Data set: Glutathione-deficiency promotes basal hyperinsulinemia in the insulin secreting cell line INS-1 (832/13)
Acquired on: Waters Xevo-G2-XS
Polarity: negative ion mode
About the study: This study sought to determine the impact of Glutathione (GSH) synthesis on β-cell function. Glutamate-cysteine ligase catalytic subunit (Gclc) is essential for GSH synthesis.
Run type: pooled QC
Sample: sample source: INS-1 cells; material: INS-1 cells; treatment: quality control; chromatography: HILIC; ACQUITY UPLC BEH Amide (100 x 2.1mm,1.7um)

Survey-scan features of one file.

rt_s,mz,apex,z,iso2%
288,446.058,9.4e3,1,13
288,130.245,7.3e3,-,-
289,279.362,2.2e4,-,-
289,317.043,9.1e3,1,-
289,188.001,8.9e3,-,-
289,597.082,7.9e3,1,-
289,613.056,7.0e3,1,-
289,430.084,1.6e4,1,-
289,210.038,1.4e4,1,-
289,248.973,1.2e4,-,-
289,146.045,2.0e4,1,-
290,297.070,3.5e4,1,-
290,464.167,9.2e3,1,-
290,491.170,8.3e3,-,-
291,114.055,2.8e4,1,-
291,443.164,1.7e4,-,-
291,353.132,1.2e4,-,-
291,255.232,6.6e3,1,-
291,404.090,5.6e4,1,-
291,130.086,3.1e4,1,-
291,552.222,1.6e4,-,-
291,141.016,1.1e4,-,-
291,292.140,1.0e4,-,-
291,406.126,8.0e3,-,-
291,480.186,1.1e4,-,-
291,384.086,9.4e3,-,-
291,202.107,9.1e3,-,-
291,644.264,8.3e3,1,-
291,1033.314,2.3e4,1,30
291,735.260,1.6e4,1,35
291,490.184,1.0e4,-,-
291,1049.285,1.0e4,1,43
291,573.225,9.5e3,1,-
291,767.213,8.6e3,1,57
291,600.225,7.4e3,-,-
291,671.264,7.0e3,1,22
291,766.217,6.9e3,-,-
292,564.221,3.8e4,1,8
292,335.068,2.9e4,1,12
292,603.236,2.2e4,-,-
292,541.208,1.7e4,1,11
292,527.160,1.3e4,-,-
292,789.201,6.6e3,1,38
292,526.219,6.6e3,-,-
292,773.229,2.7e4,1,25
292,560.214,7.7e3,1,-
292,515.144,4.3e4,1,-
293,513.378,7.7e3,-,-
293,514.149,4.5e4,-,-
294,242.009,7.5e4,-,-
294,193.064,4.7e4,1,5
294,242.828,4.1e4,-,-
294,245.583,2.0e4,-,-
294,246.399,1.2e4,-,-
294,243.840,1.1e4,-,-
294,207.082,5.3e4,1,-
294,235.077,3.9e4,1,-
294,79.956,3.4e4,-,-
294,177.033,6.5e3,-,-
294,475.411,6.2e4,1,-
294,475.588,2.3e4,-,-
294,244.762,2.2e4,-,-
294,475.693,1.1e4,-,-
294,106.980,7.5e3,-,-
295,181.995,5.7e4,1,8
296,128.034,1.5e4,1,-
296,490.182,7.3e3,-,-
296,519.154,1.8e4,1,-
296,757.536,1.8e4,-,-
296,562.116,1.8e4,-,-
296,499.578,1.4e4,-,-
296,130.086,1.4e4,-,-
296,812.300,8.6e3,-,-
296,779.237,7.0e3,-,-
296,212.223,6.5e3,-,-
296,573.226,6.5e3,-,-
296,259.073,8.4e4,1,-
296,921.260,4.8e4,-,-
296,295.049,2.2e4,-,-
296,1003.267,1.9e4,-,-
296,341.076,1.8e4,-,-
296,376.151,1.3e4,-,-
296,257.057,9.4e3,-,-
296,384.086,8.6e3,-,-
296,297.046,6.9e3,-,-
296,292.140,6.9e3,-,-
297,319.421,8.3e4,-,-
297,401.300,2.5e4,-,-
297,505.081,1.5e4,-,-
297,423.079,1.3e4,-,-
297,1095.162,1.0e4,-,-
297,1013.158,9.7e3,-,-
297,134.045,7.6e3,-,-
297,835.078,3.2e4,1,-
297,483.321,2.8e4,-,-
297,565.344,2.8e4,-,-
297,989.194,2.6e4,1,-
297,753.072,2.1e4,-,-
297,1071.199,1.5e4,-,-
297,374.143,1.4e4,-,-
